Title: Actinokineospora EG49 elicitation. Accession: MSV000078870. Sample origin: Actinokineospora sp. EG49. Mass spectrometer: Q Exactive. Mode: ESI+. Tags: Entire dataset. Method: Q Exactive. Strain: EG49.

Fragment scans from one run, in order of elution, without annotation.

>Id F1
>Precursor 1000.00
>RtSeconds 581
(305.081) 100
(85.028) 98
(113.964) 84
(70.065) 58
(87.004) 52
(98.984) 51
(307.096) 46
(86.096) 33
(71.049) 29
(84.081) 28
(72.937) 26
(351.069) 26
(77.999) 25
(369.079) 24
(63.998) 21
(309.087) 20
(129.054) 18
(91.054) 18
(83.049) 18
(287.070) 18
(111.044) 17
(120.081) 16

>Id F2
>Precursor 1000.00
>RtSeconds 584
(85.028) 100
(305.081) 87
(113.964) 83
(70.065) 63
(98.984) 56
(87.004) 51
(307.096) 45
(86.096) 37
(309.087) 35
(71.049) 32
(77.999) 31
(72.937) 29
(84.081) 24
(129.055) 23
(63.998) 21
(91.054) 21
(120.081) 21
(130.065) 21
(451.139) 19
(111.044) 18
(287.070) 18
(369.079) 17

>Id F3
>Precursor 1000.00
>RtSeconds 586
(113.964) 100
(85.028) 80
(305.081) 71
(309.087) 65
(70.065) 62
(87.004) 59
(98.984) 56
(130.065) 48
(307.096) 45
(86.096) 38
(72.937) 38
(77.999) 36
(84.081) 32
(63.998) 27
(71.049) 24
(120.081) 23
(91.054) 20
(90.948) 19
(106.992) 19
(129.054) 17
(98.060) 16
(287.070) 14

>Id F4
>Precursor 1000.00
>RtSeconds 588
(113.964) 100
(130.065) 85
(309.087) 72
(70.065) 67
(98.984) 56
(87.004) 54
(85.028) 51
(305.081) 44
(86.096) 42
(72.937) 36
(77.999) 32
(307.096) 27
(84.081) 26
(90.948) 23
(120.081) 23
(63.998) 21
(91.054) 18
(98.060) 18
(56.965) 17
(106.992) 17
(71.049) 16
(53.003) 14

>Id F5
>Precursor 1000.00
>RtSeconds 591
(130.065) 100
(113.964) 79
(70.065) 50
(87.004) 44
(98.984) 37
(309.087) 35
(77.999) 29
(86.096) 27
(72.937) 25
(85.028) 22
(90.948) 19
(63.998) 19
(84.081) 19
(120.081) 16
(91.054) 14
(305.081) 13
(56.965) 12
(106.992) 11
(98.060) 9
(53.003) 9
(118.065) 9
(71.049) 9

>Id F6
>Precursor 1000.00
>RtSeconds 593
(130.065) 100
(113.964) 56
(70.065) 33
(87.004) 29
(98.984) 28
(86.096) 21
(77.999) 18
(72.937) 17
(309.087) 15
(90.948) 13
(120.081) 13
(84.081) 11
(63.998) 10
(91.054) 9
(56.965) 9
(106.992) 7
(85.028) 7
(98.060) 7
(53.003) 7
(131.974) 6
(149.023) 6
(131.068) 6

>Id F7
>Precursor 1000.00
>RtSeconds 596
(130.065) 100
(113.964) 42
(70.065) 26
(87.004) 23
(98.984) 22
(72.937) 15
(86.096) 15
(77.999) 14
(84.081) 10
(90.948) 10
(120.081) 9
(131.068) 8
(63.998) 8
(91.054) 8
(106.992) 8
(309.087) 7
(56.965) 7
(98.060) 6
(118.065) 6
(53.003) 6
(108.958) 5
(88.004) 4

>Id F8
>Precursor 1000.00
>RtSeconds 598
(130.065) 100
(113.964) 30
(70.065) 20
(98.984) 16
(87.004) 16
(86.096) 12
(77.999) 11
(72.937) 10
(90.948) 8
(131.068) 7
(84.081) 6
(63.998) 6
(91.054) 5
(120.081) 5
(98.060) 5
(106.992) 5
(56.965) 4
(53.003) 4
(118.065) 3
(88.004) 3
(149.023) 3
(373.166) 3

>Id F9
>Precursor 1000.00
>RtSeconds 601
(130.065) 100
(113.964) 23
(70.065) 15
(87.004) 13
(98.984) 12
(72.937) 9
(131.068) 8
(77.999) 8
(86.096) 8
(84.081) 6
(90.948) 6
(373.166) 5
(63.998) 4
(91.054) 4
(56.965) 4
(106.992) 4
(98.060) 4
(118.065) 3
(88.004) 3
(120.081) 3
(53.003) 3
(149.023) 3

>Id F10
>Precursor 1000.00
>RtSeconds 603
(130.065) 100
(113.964) 23
(70.065) 15
(87.004) 14
(98.984) 11
(77.999) 9
(131.068) 8
(72.937) 8
(86.096) 8
(84.081) 5
(373.166) 5
(90.948) 5
(63.998) 4
(91.054) 4
(106.992) 4
(98.060) 3
(56.965) 3
(118.065) 3
(88.004) 3
(108.958) 3
(53.003) 2
(120.081) 2

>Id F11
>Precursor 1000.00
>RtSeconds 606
(130.065) 100
(113.964) 28
(87.004) 15
(70.065) 14
(98.984) 14
(77.999) 10
(72.937) 9
(85.028) 7
(84.081) 7
(86.096) 7
(131.068) 6
(63.998) 6
(321.076) 4
(373.166) 4
(90.948) 4
(56.965) 4
(106.992) 4
(91.054) 4
(53.003) 4
(71.049) 4
(98.060) 3
(118.065) 3

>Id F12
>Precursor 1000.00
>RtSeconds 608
(130.065) 100
(113.964) 41
(87.004) 27
(70.065) 26
(85.029) 22
(98.984) 22
(321.076) 16
(77.999) 16
(72.937) 13
(71.049) 12
(84.081) 12
(86.096) 10
(129.055) 10
(90.948) 9
(63.998) 8
(131.068) 7
(91.054) 7
(345.076) 6
(56.965) 6
(106.992) 6
(149.023) 6
(98.060) 6

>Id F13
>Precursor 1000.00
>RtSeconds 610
(130.065) 100
(113.964) 88
(321.076) 72
(85.029) 66
(87.004) 50
(70.065) 49
(98.984) 48
(129.055) 34
(71.049) 34
(84.081) 29
(77.999) 28
(72.937) 27
(86.096) 24
(345.076) 23
(63.998) 22
(90.948) 17
(111.044) 17
(293.123) 15
(239.091) 15
(91.054) 14
(56.965) 13
(106.992) 11

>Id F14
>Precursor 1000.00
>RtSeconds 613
(321.076) 100
(85.029) 85
(113.964) 74
(87.004) 54
(70.065) 49
(98.984) 46
(129.055) 42
(71.049) 38
(130.065) 36
(345.076) 30
(77.999) 27
(84.081) 24
(72.937) 23
(111.044) 23
(86.097) 21
(63.998) 20
(293.124) 17
(239.092) 16
(293.081) 15
(90.948) 14
(322.080) 14
(91.054) 13

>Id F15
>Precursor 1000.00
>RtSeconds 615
(321.076) 100
(85.029) 69
(113.964) 64
(129.055) 45
(87.004) 42
(70.065) 42
(98.984) 40
(71.049) 34
(345.076) 34
(77.999) 22
(72.937) 22
(84.081) 22
(86.097) 22
(293.123) 21
(111.044) 20
(239.091) 18
(322.079) 17
(293.081) 16
(63.998) 15
(130.065) 15
(83.049) 13
(91.054) 12

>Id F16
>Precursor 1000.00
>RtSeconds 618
(321.076) 100
(85.028) 83
(113.964) 73
(70.065) 53
(98.984) 50
(87.004) 47
(71.049) 43
(129.055) 42
(345.076) 34
(77.999) 31
(84.081) 26
(72.937) 25
(86.096) 22
(293.123) 21
(111.044) 20
(293.081) 19
(239.091) 18
(63.998) 17
(322.079) 15
(91.054) 13
(90.948) 13
(83.049) 12

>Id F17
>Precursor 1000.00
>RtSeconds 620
(113.964) 100
(321.076) 73
(87.004) 66
(85.029) 60
(70.065) 48
(98.984) 45
(77.999) 38
(129.055) 36
(71.049) 32
(84.081) 32
(72.937) 29
(345.076) 25
(63.998) 24
(86.096) 21
(239.091) 19
(111.044) 18
(293.123) 18
(90.948) 17
(56.965) 14
(91.054) 14
(106.992) 13
(59.049) 13

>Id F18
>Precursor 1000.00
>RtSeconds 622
(113.964) 100
(70.065) 64
(87.004) 60
(98.984) 59
(85.028) 55
(321.076) 48
(77.999) 35
(72.937) 33
(86.096) 30
(129.055) 30
(71.049) 29
(84.081) 26
(90.948) 24
(345.076) 20
(63.998) 20
(98.060) 15
(56.965) 15
(106.992) 15
(111.044) 15
(91.054) 14
(59.049) 14
(149.023) 14

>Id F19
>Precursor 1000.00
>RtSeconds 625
(113.964) 100
(70.065) 54
(87.004) 53
(98.984) 48
(77.999) 34
(72.937) 32
(85.028) 31
(86.096) 26
(321.076) 24
(90.948) 23
(84.081) 23
(63.998) 19
(71.049) 18
(129.054) 17
(106.992) 16
(56.965) 16
(91.054) 16
(59.049) 13
(149.023) 12
(53.003) 12
(98.060) 12
(88.004) 12

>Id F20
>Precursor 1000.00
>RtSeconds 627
(113.964) 100
(70.065) 51
(87.004) 49
(98.984) 45
(77.999) 35
(72.937) 32
(90.948) 27
(86.096) 24
(84.081) 21
(63.998) 18
(56.965) 17
(85.028) 15
(91.054) 15
(106.992) 15
(98.060) 12
(88.004) 12
(108.958) 11
(53.003) 11
(88.076) 11
(131.974) 10
(149.023) 10
(59.049) 9

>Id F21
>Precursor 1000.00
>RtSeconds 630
(113.964) 100
(87.004) 60
(70.065) 54
(98.984) 48
(77.999) 37
(72.937) 34
(90.948) 25
(86.096) 25
(84.081) 22
(56.965) 17
(63.998) 17
(106.992) 15
(91.054) 12
(98.060) 12
(88.004) 11
(108.958) 11
(53.003) 10
(120.081) 10
(293.080) 10
(59.049) 10
(149.023) 10
(78.997) 9

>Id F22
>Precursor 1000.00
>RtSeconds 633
(113.964) 100
(70.065) 54
(98.984) 46
(87.004) 44
(77.999) 35
(72.937) 31
(90.948) 28
(86.096) 28
(84.081) 20
(63.998) 18
(56.965) 17
(91.054) 15
(106.992) 15
(98.060) 13
(120.081) 12
(131.974) 12
(53.003) 11
(88.004) 11
(72.044) 10
(149.023) 10
(108.958) 10
(88.076) 9

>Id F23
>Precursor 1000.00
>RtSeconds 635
(113.964) 100
(87.004) 49
(70.065) 42
(98.984) 42
(77.999) 33
(72.937) 32
(90.948) 25
(86.096) 21
(84.081) 21
(63.998) 21
(56.965) 17
(91.054) 15
(106.992) 15
(88.004) 11
(108.958) 11
(53.003) 11
(120.081) 10
(72.044) 10
(84.960) 10
(131.974) 10
(88.076) 10
(149.023) 9

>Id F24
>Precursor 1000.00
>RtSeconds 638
(113.964) 100
(70.065) 54
(87.004) 48
(98.984) 48
(77.999) 36
(72.937) 31
(90.948) 30
(86.096) 25
(84.081) 18
(56.965) 18
(91.054) 17
(63.998) 16
(106.992) 15
(98.060) 13
(53.003) 13
(131.974) 11
(149.023) 11
(108.958) 10
(120.081) 10
(84.960) 10
(78.997) 10
(88.004) 9

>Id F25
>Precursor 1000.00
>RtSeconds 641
(113.964) 100
(70.065) 79
(87.004) 49
(98.984) 45
(86.096) 39
(77.999) 34
(72.937) 33
(90.948) 27
(120.081) 24
(63.998) 23
(91.054) 22
(84.081) 20
(98.060) 19
(56.965) 16
(106.992) 16
(118.065) 12
(53.003) 12
(72.044) 12
(88.004) 12
(88.076) 11
(108.958) 11
(131.974) 10

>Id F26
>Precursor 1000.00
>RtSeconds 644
(113.964) 100
(70.065) 56
(87.004) 53
(98.984) 48
(77.999) 34
(72.937) 32
(90.948) 27
(86.096) 25
(63.998) 22
(84.081) 20
(56.965) 16
(91.054) 14
(106.992) 14
(108.958) 12
(98.060) 11
(149.023) 10
(88.076) 10
(84.960) 10
(53.003) 10
(88.004) 10
(131.974) 9
(72.044) 8

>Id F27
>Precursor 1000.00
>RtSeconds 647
(113.964) 100
(87.004) 52
(70.065) 50
(98.984) 46
(72.937) 34
(77.999) 32
(90.948) 26
(86.096) 24
(63.998) 20
(84.081) 20
(56.965) 18
(106.992) 17
(91.054) 15
(98.060) 13
(108.958) 12
(88.004) 12
(88.076) 11
(53.003) 11
(78.997) 10
(131.974) 10
(149.023) 10
(72.044) 9

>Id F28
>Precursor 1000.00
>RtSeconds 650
(113.964) 100
(70.065) 51
(87.004) 48
(98.984) 45
(77.999) 37
(72.937) 32
(90.948) 28
(86.096) 24
(84.081) 19
(63.998) 17
(56.965) 17
(106.992) 14
(131.974) 12
(91.054) 12
(53.003) 12
(108.958) 11
(98.060) 11
(149.023) 11
(78.997) 10
(88.004) 10
(88.076) 10
(99.948) 9

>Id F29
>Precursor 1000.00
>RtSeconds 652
(113.964) 100
(70.065) 50
(98.984) 46
(87.004) 44
(77.999) 33
(90.948) 32
(72.937) 30
(86.096) 24
(56.965) 17
(84.081) 16
(63.998) 15
(106.992) 14
(130.065) 13
(91.054) 12
(108.958) 11
(131.974) 11
(53.003) 11
(98.060) 11
(149.023) 11
(78.997) 10
(88.004) 10
(88.076) 10

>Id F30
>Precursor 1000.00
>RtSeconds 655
(113.964) 100
(87.004) 53
(70.065) 46
(98.984) 43
(77.999) 33
(72.937) 31
(90.948) 26
(86.096) 21
(84.081) 20
(130.065) 17
(56.965) 16
(63.998) 16
(106.992) 15
(91.054) 11
(53.003) 11
(108.958) 11
(88.004) 10
(88.076) 10
(131.974) 10
(98.060) 9
(105.070) 9
(149.023) 9
